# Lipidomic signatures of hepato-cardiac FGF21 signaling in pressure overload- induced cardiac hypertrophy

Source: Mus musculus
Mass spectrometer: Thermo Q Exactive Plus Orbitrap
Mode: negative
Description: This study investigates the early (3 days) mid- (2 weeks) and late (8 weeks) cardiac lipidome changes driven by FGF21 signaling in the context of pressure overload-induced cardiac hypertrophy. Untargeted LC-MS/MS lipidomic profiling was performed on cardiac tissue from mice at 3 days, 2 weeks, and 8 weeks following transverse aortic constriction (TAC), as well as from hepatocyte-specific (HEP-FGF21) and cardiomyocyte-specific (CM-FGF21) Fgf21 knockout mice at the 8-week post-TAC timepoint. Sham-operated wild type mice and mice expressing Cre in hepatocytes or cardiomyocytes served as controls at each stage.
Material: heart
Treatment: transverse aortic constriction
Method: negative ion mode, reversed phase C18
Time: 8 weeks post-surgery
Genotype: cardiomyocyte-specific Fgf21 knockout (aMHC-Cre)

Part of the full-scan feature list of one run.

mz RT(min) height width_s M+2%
940.4873 9.22 1.0e5 7 -
247.8238 9.22 8.2e4 20 -
1044.8571 9.22 7.6e4 54 -
337.0298 9.22 7.0e4 21 -
643.0409 9.22 6.8e4 56 -
365.0248 9.22 6.4e4 27 -
206.8783 9.22 6.3e4 15 -
304.8660 9.22 6.2e4 12 -
764.5726 9.22 6.1e4 10 -
243.8240 9.23 3.9e5 14 -
245.8243 9.23 2.1e5 14 -
248.8257 9.23 2.0e5 13 -
335.8567 9.23 1.2e5 14 -
338.8581 9.23 1.1e5 15 -
156.0654 9.23 7.0e4 29 -
860.5439 9.23 6.8e4 7 -
1141.8446 9.25 1.6e5 26 -
161.9124 9.25 9.0e4 21 -
202.8564 9.25 6.6e4 14 -
371.0152 9.25 6.4e4 21 -
820.5867 9.26 2.1e5 9 -
334.8556 9.26 1.9e5 13 -
265.0106 9.26 6.1e4 57 -
242.8233 9.27 2.2e5 13 -
840.6132 9.27 1.1e5 8 -
219.1133 9.27 9.9e4 27 -
199.8502 9.29 2.7e5 11 -
244.8971 9.29 2.3e5 7 -
201.8582 9.29 2.2e5 17 -
206.9417 9.29 1.8e5 20 -
258.9009 9.29 1.8e5 13 -
818.5720 9.29 1.7e5 9 -
243.9058 9.29 9.1e4 11 -
229.0089 9.29 8.4e4 60 -
180.9884 9.29 7.6e4 53 -
215.8453 9.29 6.0e4 9 -
243.8993 9.30 4.2e5 8 -
245.8947 9.30 1.9e5 7 -
183.9162 9.30 1.1e5 8 -
216.8532 9.30 1.0e5 10 -
